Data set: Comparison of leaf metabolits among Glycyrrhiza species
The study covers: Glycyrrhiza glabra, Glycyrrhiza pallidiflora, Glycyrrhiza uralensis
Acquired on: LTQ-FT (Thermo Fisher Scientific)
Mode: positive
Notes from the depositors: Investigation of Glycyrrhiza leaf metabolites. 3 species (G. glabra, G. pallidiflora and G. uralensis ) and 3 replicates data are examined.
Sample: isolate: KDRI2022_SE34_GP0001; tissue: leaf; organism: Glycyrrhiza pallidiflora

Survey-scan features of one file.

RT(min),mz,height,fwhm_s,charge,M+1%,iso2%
34.93,1121.575,1.4e5,8,1,59,17
34.95,535.109,8.9e5,8,1,17,-
34.95,557.091,1.4e5,8,1,22,-
34.95,535.089,1.3e5,7,1,17,-
34.98,457.207,1.3e5,9,1,22,-
35.00,563.140,2.2e5,6,1,14,-
35.00,378.035,2.1e5,15,-,-,-
35.00,461.238,1.6e5,10,1,24,-
35.06,440.249,1.5e6,9,1,24,-
35.06,862.466,9.3e5,7,1,38,-
35.06,445.205,6.9e5,9,1,21,-
35.06,867.422,6.8e5,7,1,48,-
35.06,440.236,3.1e5,9,1,20,-
35.06,862.416,2.5e5,7,1,43,-
35.06,549.161,2.5e5,9,1,33,-
35.06,862.448,2.2e5,9,1,39,-
35.06,867.371,2.1e5,7,-,-,-
35.06,445.191,1.2e5,9,1,21,-
35.09,845.439,2.4e5,10,1,55,-
35.09,423.223,2.1e5,9,-,-,-
35.09,867.404,2.1e5,8,1,44,-
35.09,1007.341,2.0e5,10,1,55,-
35.19,583.203,4.7e5,8,1,20,-
35.19,565.119,3.1e5,7,1,18,-
35.29,494.260,4.3e5,7,1,24,-
35.29,499.215,3.0e5,7,1,24,-
35.32,479.119,1.2e5,5,1,19,-
35.34,459.223,1.1e6,10,1,21,-
35.34,376.038,2.9e5,63,-,-,-
35.34,378.035,2.3e5,46,-,-,-
35.34,459.209,2.2e5,10,1,22,-
35.34,235.181,1.4e5,55,1,19,-
35.37,481.205,3.6e5,9,1,20,-
35.37,440.249,2.1e5,7,1,23,-
35.37,584.234,1.9e5,7,1,51,-
35.37,459.217,1.6e5,10,-,-,-
35.37,476.249,1.5e5,7,1,19,-
35.37,589.190,1.3e5,7,-,-,-
35.39,532.239,1.5e5,7,-,-,-
35.39,563.176,1.0e5,7,-,-,-
35.49,482.260,1.3e5,7,1,20,-
35.51,527.116,2.4e5,13,1,25,-
35.51,487.215,1.6e5,8,-,-,-
35.51,593.187,1.4e5,8,-,-,-
35.54,577.119,1.3e5,7,-,-,-
35.60,440.249,4.5e5,8,1,19,-
35.60,1251.639,2.6e5,7,1,51,22
35.60,445.205,2.3e5,8,-,-,-
35.60,697.269,2.2e5,8,1,38,-
35.60,692.313,1.3e5,8,1,47,-
35.60,862.466,1.2e5,5,-,-,-
35.63,476.250,1.1e5,6,-,-,-
35.65,481.205,2.1e5,8,-,-,-
35.65,460.226,1.2e5,6,-,-,-
35.70,609.349,1.0e5,9,-,-,-
35.73,533.130,2.1e5,8,1,17,-
35.73,533.166,1.8e5,10,-,-,-
35.84,755.407,1.1e5,16,1,46,-
35.84,525.231,1.1e5,9,1,31,-
35.86,669.203,4.1e5,9,1,40,9
35.86,563.140,4.0e5,9,1,15,-
35.89,549.161,2.2e5,14,1,39,-
35.89,549.124,1.8e5,10,1,35,-
35.92,491.119,1.7e5,12,-,-,-
35.92,461.145,1.5e5,9,-,-,-
35.97,1105.581,4.5e5,10,1,62,22
35.97,464.249,1.3e5,12,-,-,-
36.06,757.423,4.4e5,9,1,26,-
36.06,235.181,1.3e5,43,-,-,-
36.06,779.405,1.1e5,9,-,-,-
36.09,611.304,1.8e5,11,1,31,-
36.09,606.349,1.8e5,9,1,28,-
36.20,973.502,2.0e5,7,1,54,-
36.20,435.165,1.7e5,7,-,-,-
36.28,697.336,4.4e5,10,2,81,-
36.28,527.247,3.8e5,11,1,26,-
36.28,1393.664,3.2e5,10,1,81,29
36.28,522.291,2.2e5,11,1,20,-
36.28,487.254,2.1e5,10,-,-,-
36.28,505.265,1.2e5,10,-,-,-
36.32,755.407,2.1e5,10,1,47,-
36.32,959.523,1.7e5,10,-,-,-
36.32,1205.559,1.4e5,8,-,-,-
36.42,841.423,1.5e6,13,1,45,10
36.42,579.171,4.4e5,11,-,-,-
36.42,376.038,2.5e5,25,-,-,-
36.42,589.322,1.3e5,11,-,-,-
36.46,823.413,4.3e5,10,1,39,-
36.46,841.406,3.5e5,10,1,45,7
36.46,841.376,3.3e5,10,1,47,12
36.46,863.406,1.4e5,10,1,41,-
36.46,823.396,1.3e5,10,1,41,-
36.50,557.200,4.4e5,9,1,22,-
36.50,552.244,4.0e5,9,1,29,-
36.57,235.181,1.4e5,40,1,17,-
36.57,571.312,1.2e5,11,1,29,-
36.59,561.124,1.1e6,8,1,22,4
36.59,1059.502,2.2e5,8,1,51,19
36.59,561.103,1.4e5,8,1,23,-
36.62,531.114,5.8e5,7,1,36,4
36.62,533.166,1.4e5,14,1,20,-
36.66,649.391,1.1e5,8,1,47,-
36.69,579.171,1.6e5,7,1,35,-
36.76,547.145,2.6e6,8,1,30,3
36.76,547.125,5.3e5,8,1,25,-
36.76,569.127,2.1e5,7,1,23,-
36.76,1093.285,1.4e5,7,1,60,26
36.76,273.567,1.2e5,7,-,-,-
36.80,1063.274,2.2e5,8,1,56,22
36.83,1033.263,3.8e5,7,1,52,18
36.83,539.116,1.9e5,8,1,34,-
36.85,517.134,2.4e6,9,1,34,3
36.85,517.117,5.1e5,9,1,28,3
36.89,639.193,1.2e5,9,1,20,-
36.89,595.370,1.0e5,9,1,26,-
36.92,611.305,2.2e5,11,1,41,-
36.92,606.349,1.5e5,10,1,29,-
36.95,521.166,3.6e5,11,1,25,-
36.98,538.192,3.7e5,11,1,20,-
36.98,543.148,1.8e5,11,1,18,-
37.01,235.181,1.5e5,70,-,-,-
37.05,1231.612,2.3e5,10,1,65,23
37.08,616.310,1.4e5,10,2,75,-
37.12,610.380,1.4e5,9,1,25,-
37.12,593.354,1.2e5,9,1,25,-
37.12,615.336,1.0e5,9,1,30,-
37.18,378.035,2.3e5,140,-,-,-
37.27,842.455,2.6e5,11,1,42,9
37.27,451.321,2.0e5,8,1,35,-
37.27,807.418,1.7e5,9,1,36,11
37.27,847.410,1.6e5,11,1,45,13
37.30,547.145,4.3e5,10,1,24,3
37.45,1231.613,1.0e6,12,1,82,28
37.45,616.309,4.0e5,12,2,67,-
37.45,1232.115,3.9e5,12,2,210,-
37.45,1231.512,1.5e5,12,1,76,25
37.45,1231.573,1.4e5,13,1,75,30
37.45,1240.628,1.2e5,12,1,51,-
37.60,595.369,5.4e5,10,1,33,-
37.60,661.359,2.2e5,10,-,-,-
37.60,617.351,2.0e5,10,-,-,-
37.67,1317.612,1.2e5,10,1,80,25
37.72,611.304,1.1e5,10,-,-,-
37.76,971.487,1.5e6,14,1,59,20
37.76,971.424,4.2e5,14,1,51,16
37.76,971.463,2.9e5,11,1,51,17
37.76,993.469,1.7e5,14,1,63,18
37.81,610.380,2.1e5,13,1,31,-
37.81,593.354,1.9e5,13,1,32,-
37.81,971.519,1.1e5,14,1,47,-
37.85,615.336,1.6e5,13,1,34,-
37.93,376.038,2.6e5,18,-,-,-
37.93,823.413,1.9e5,11,1,37,-
38.00,589.322,1.6e5,10,1,22,-
38.00,611.304,1.3e5,10,1,35,-
38.14,1085.555,4.7e5,12,1,60,16
38.14,543.280,1.2e5,10,2,50,-
38.19,376.038,2.4e5,9,-,-,-
38.22,533.129,3.1e5,10,1,19,-
38.29,825.429,1.9e6,11,1,44,15
38.29,825.383,7.5e5,9,1,34,10
38.29,825.412,5.0e5,11,1,39,-
38.29,847.410,4.0e5,9,1,45,-
38.29,412.702,1.7e5,9,2,26,-
38.32,235.181,1.5e5,74,-,-,-
38.35,941.475,1.9e5,9,1,44,14
38.41,315.086,2.4e5,9,1,19,-
38.47,536.249,2.3e5,14,1,29,-
38.47,973.502,1.9e5,13,1,55,20
38.47,235.181,1.1e5,6,-,-,-
38.47,971.486,1.1e5,13,1,50,26
38.47,555.148,1.1e5,9,1,20,-
38.49,533.166,5.4e5,9,1,19,-
38.49,541.205,1.3e5,12,1,29,-
38.52,533.129,1.3e6,9,1,18,3
38.52,555.111,2.9e5,10,1,21,3
38.52,550.156,2.3e5,10,1,33,-
38.52,235.181,1.2e5,9,-,-,-
38.52,357.170,1.1e5,9,-,-,-
38.61,420.223,2.6e5,8,1,14,-
38.61,680.292,1.5e5,9,1,32,-
38.61,425.178,1.2e5,8,1,22,-
38.66,235.181,1.2e5,9,-,-,-
38.73,795.418,1.5e5,11,1,42,-
38.81,622.250,6.5e5,10,1,28,4
38.81,627.205,2.9e5,12,1,23,-
38.81,1087.570,2.8e5,16,1,52,18
38.81,1085.555,2.7e5,14,1,56,-
38.81,605.223,1.7e5,12,1,34,-
38.81,726.392,1.4e5,12,1,33,-
38.81,731.347,1.1e5,12,-,-,-
38.85,235.181,1.4e5,10,1,12,-
38.96,810.416,1.5e5,173,-,-,-
39.04,827.444,6.9e5,12,1,51,13
39.04,376.038,2.5e5,95,1,20,85
39.04,827.398,1.6e5,10,1,59,13
39.04,827.428,1.4e5,12,1,71,20
39.04,849.426,1.4e5,12,1,49,13
39.12,517.171,1.9e5,12,1,33,-
39.34,271.097,1.4e5,9,-,-,-
39.39,235.181,1.4e5,33,-,-,-
39.41,373.165,1.4e5,8,1,18,-
39.43,395.147,1.9e5,11,1,18,-
39.49,1051.549,3.9e5,10,1,68,24
39.49,923.501,2.2e5,12,1,47,13
39.49,1086.586,2.1e5,10,1,51,13
39.49,743.438,1.2e5,10,1,45,-
39.65,941.512,2.1e5,12,1,49,10
39.69,1045.560,6.6e5,17,1,52,16
39.69,1045.488,1.2e5,17,1,53,19
39.78,939.496,4.4e5,11,1,50,11
39.83,810.918,1.4e5,226,-,-,-
39.83,610.285,1.2e5,263,-,-,-
39.83,1124.683,1.2e5,223,-,-,-
39.83,921.486,1.2e5,14,1,57,-
39.87,235.181,1.5e5,60,1,12,-
39.92,663.375,3.0e5,11,1,43,-
39.96,943.528,1.5e6,19,1,54,18
39.96,943.469,4.2e5,19,1,48,15
39.96,943.507,3.2e5,19,1,57,18
40.01,675.267,1.8e5,14,1,30,16
40.05,235.181,1.4e5,16,-,-,-
40.10,965.511,2.9e5,19,1,47,16
40.10,376.039,2.1e5,11,1,24,-
40.10,317.066,1.2e5,11,-,-,-
40.14,504.281,1.8e5,11,1,22,-
40.14,509.236,1.5e5,11,1,24,-
40.14,487.254,1.2e5,11,1,23,-
40.19,1045.559,1.3e5,14,1,54,-
40.27,553.299,1.5e5,9,1,26,-
40.27,513.306,1.3e5,9,1,22,-
40.34,387.108,1.3e5,11,1,23,-
40.37,376.038,2.3e5,57,-,-,-
40.42,235.181,1.3e5,6,1,18,-
40.61,235.181,1.2e5,7,-,-,-
40.67,564.338,2.3e5,11,1,27,-
40.67,899.501,2.2e5,13,1,46,14
40.67,569.294,1.5e5,11,1,31,-
40.67,905.491,1.3e5,13,1,67,15
40.75,913.517,2.1e5,12,1,56,16
40.82,665.390,1.5e5,11,1,30,-
40.87,941.512,3.0e5,17,1,52,15
40.94,1084.571,1.2e5,13,1,63,22
40.97,1123.679,1.7e5,226,-,-,-
41.01,376.038,2.3e5,29,-,-,-
41.01,235.181,1.4e5,27,-,-,-
41.12,797.470,5.1e5,10,1,59,16
41.12,797.427,1.6e5,10,1,45,-
41.12,797.454,1.3e5,10,1,43,-
41.12,819.452,1.1e5,7,1,48,-
41.21,1070.062,2.7e5,15,1,33,4
41.41,1069.560,3.2e6,26,1,59,21
41.41,923.501,2.8e5,20,1,54,14
41.41,534.781,1.6e5,23,2,55,-
41.41,1091.543,1.2e5,25,-,-,-
41.45,1069.485,7.7e5,26,1,65,21
41.45,1069.534,6.7e5,26,1,58,19
41.45,534.760,2.1e5,26,2,62,-
41.45,1069.598,1.7e5,28,1,84,35
41.45,534.775,1.4e5,26,2,62,-
41.50,376.038,2.4e5,57,-,-,-
41.59,299.092,1.1e5,10,-,-,-
41.63,235.181,1.3e5,32,-,-,-
41.75,593.276,3.0e5,107,-,-,-
41.87,609.281,3.1e5,207,-,-,-
41.87,594.280,1.2e5,95,-,-,-
41.90,810.416,1.5e5,36,1,39,-
41.97,371.113,4.6e5,7,1,24,2
42.01,353.102,1.1e5,12,1,21,-
42.05,1039.549,4.6e5,14,1,63,20
42.13,694.402,1.2e6,15,1,37,8
42.13,677.375,1.1e6,13,1,29,5
42.13,699.357,6.7e5,15,1,33,10
42.13,659.364,3.7e5,13,1,27,8
42.13,694.370,2.8e5,13,1,39,6
42.13,694.389,1.9e5,15,1,51,7
42.13,699.324,1.8e5,15,1,23,7
42.13,677.344,1.7e5,13,1,43,-
42.13,1370.769,1.6e5,13,1,71,33
42.13,353.269,1.3e5,13,-,-,-
42.13,699.345,1.2e5,17,1,25,6
42.13,497.311,1.2e5,13,1,27,-
42.13,1375.724,1.1e5,13,1,73,33
42.13,1053.565,1.1e5,13,1,71,22
42.35,235.181,1.1e5,6,-,-,-
42.35,890.549,1.0e5,21,1,48,12
42.44,339.159,1.2e5,13,-,-,-
42.47,357.170,3.8e5,10,1,26,3
42.47,374.196,1.5e5,10,-,-,-
42.47,599.410,1.1e5,14,1,52,-
42.53,694.402,2.1e5,12,1,30,8
42.53,699.357,1.8e5,12,1,29,8
42.69,923.502,2.6e6,17,1,57,16
42.69,923.445,6.8e5,17,1,56,16
42.69,923.481,4.7e5,17,1,54,19
42.69,461.736,1.9e5,14,2,53,-
42.69,461.751,1.4e5,14,2,53,-
42.69,461.747,1.2e5,17,2,60,-
42.72,945.484,2.5e5,19,1,56,19
43.04,379.152,1.8e5,10,1,14,-
43.04,357.170,1.7e5,10,1,24,-
43.04,810.918,1.2e5,162,-,-,-
43.15,893.491,2.8e5,10,1,52,14
43.27,371.113,7.1e5,7,1,26,2
43.27,285.076,1.1e5,10,1,17,-
43.29,376.038,1.7e5,34,-,-,-
43.29,371.103,1.6e5,11,1,23,-
43.38,337.144,1.0e5,10,1,28,-
43.48,428.243,1.3e5,4,1,34,-
43.50,411.217,3.8e5,10,1,28,-
43.50,433.199,1.1e5,6,1,18,-
43.79,874.555,2.2e5,19,1,53,16
43.79,441.228,1.9e5,9,1,14,-
43.79,879.510,1.6e5,21,1,45,16
43.79,378.037,1.5e5,11,-,-,-
43.79,463.210,1.4e5,9,1,23,-
43.83,376.038,1.9e5,32,-,-,-
43.97,411.217,1.1e5,11,1,32,-
44.38,409.201,1.8e5,12,1,36,5
44.71,355.118,7.5e5,4,1,2,2
44.71,299.055,1.2e5,11,1,11,-
44.74,355.109,1.9e5,11,1,19,2
44.76,355.118,7.6e5,11,1,2,2
44.76,356.121,1.7e5,11,1,8,-
44.81,376.038,1.3e5,7,-,-,-
44.85,339.159,3.7e5,12,1,24,-
44.85,713.333,3.2e5,10,1,40,9
44.85,357.170,1.6e5,10,1,25,-
44.89,321.149,2.9e5,12,1,26,-
44.89,965.445,1.2e5,13,1,58,18
44.92,537.304,4.0e5,15,1,44,3
44.95,532.348,7.6e5,14,1,39,4
44.95,1051.619,3.3e5,12,1,66,23
44.95,1046.664,2.2e5,12,1,58,21
44.95,532.329,1.1e5,14,1,32,-
44.95,353.269,1.1e5,10,1,22,-
44.98,497.311,1.7e5,12,1,29,-
44.98,515.322,1.1e5,12,1,28,-
45.02,376.038,1.4e5,33,-,-,-
45.12,385.128,1.4e5,11,1,16,-
45.29,725.261,2.1e5,13,1,42,8
45.41,761.448,2.1e5,12,1,33,8
45.49,425.233,1.8e5,12,1,36,-
46.07,1018.596,1.3e5,10,1,60,-
46.35,775.425,2.0e5,10,1,29,7
46.35,770.470,1.7e5,8,1,39,6
46.35,376.038,1.3e5,29,1,19,-
46.39,709.265,2.6e5,11,1,42,8
46.46,759.430,1.3e5,13,1,54,11
46.80,877.494,1.3e5,14,1,47,12
46.80,325.144,1.1e5,10,1,15,-
46.93,856.543,1.6e5,21,1,41,10
47.04,861.499,2.8e5,23,1,47,13
47.08,376.038,1.1e5,31,-,-,-
47.12,845.504,1.6e5,19,1,59,17
47.50,409.201,2.0e5,10,1,38,5
47.66,407.222,1.6e5,12,1,23,-
47.76,1241.535,1.1e5,26,1,94,44
47.79,843.488,1.4e5,28,1,39,10
47.82,621.271,7.9e5,22,1,43,7
47.82,621.245,1.2e5,20,1,37,6
47.82,393.206,1.2e5,12,1,29,-
47.84,643.253,1.2e5,44,1,41,-
48.11,847.520,2.1e5,32,1,45,-
48.11,842.564,1.5e5,32,1,42,11
48.21,1123.679,2.5e5,210,1,70,25
48.24,861.499,2.0e5,13,1,51,11
48.24,856.544,1.7e5,13,1,40,10
48.57,840.549,2.7e5,11,1,58,-
48.59,845.504,7.6e5,10,1,66,17
48.59,845.456,2.0e5,10,1,55,11
48.59,845.487,1.4e5,10,1,72,24
48.62,609.281,4.0e5,47,-,-,-
48.62,376.038,2.1e5,24,1,21,92
48.62,308.001,1.4e5,12,1,10,11
48.62,797.519,1.3e5,18,1,55,15
48.69,342.178,1.4e5,14,1,11,-
48.69,267.101,1.4e5,10,-,-,-
48.72,341.175,4.0e5,16,1,3,4
48.72,285.112,1.3e5,17,1,19,-
48.74,267.102,1.5e5,14,1,15,-
48.74,323.164,1.2e5,17,1,30,-
48.78,309.998,1.1e5,46,-,-,-
48.88,829.509,4.6e5,14,1,44,10
48.88,829.463,1.3e5,11,1,49,11
48.88,829.492,1.2e5,12,1,48,10
49.01,376.038,1.5e5,9,-,-,-
49.06,377.211,1.3e5,17,-,-,-
49.11,395.222,5.5e5,15,1,19,3
49.11,339.159,1.8e5,17,1,28,-
49.11,377.212,1.5e5,6,1,2,-
49.11,747.430,1.3e5,21,1,29,8
49.11,395.211,1.1e5,15,1,22,-
49.11,321.149,1.1e5,15,1,24,-
49.14,843.488,3.1e5,13,1,43,12
49.19,376.038,1.9e5,7,1,20,-
49.21,610.285,1.6e5,47,1,17,-
49.21,991.562,1.2e5,23,1,57,20
49.21,308.001,1.1e5,14,-,-,-
49.57,827.493,1.4e5,16,1,59,12
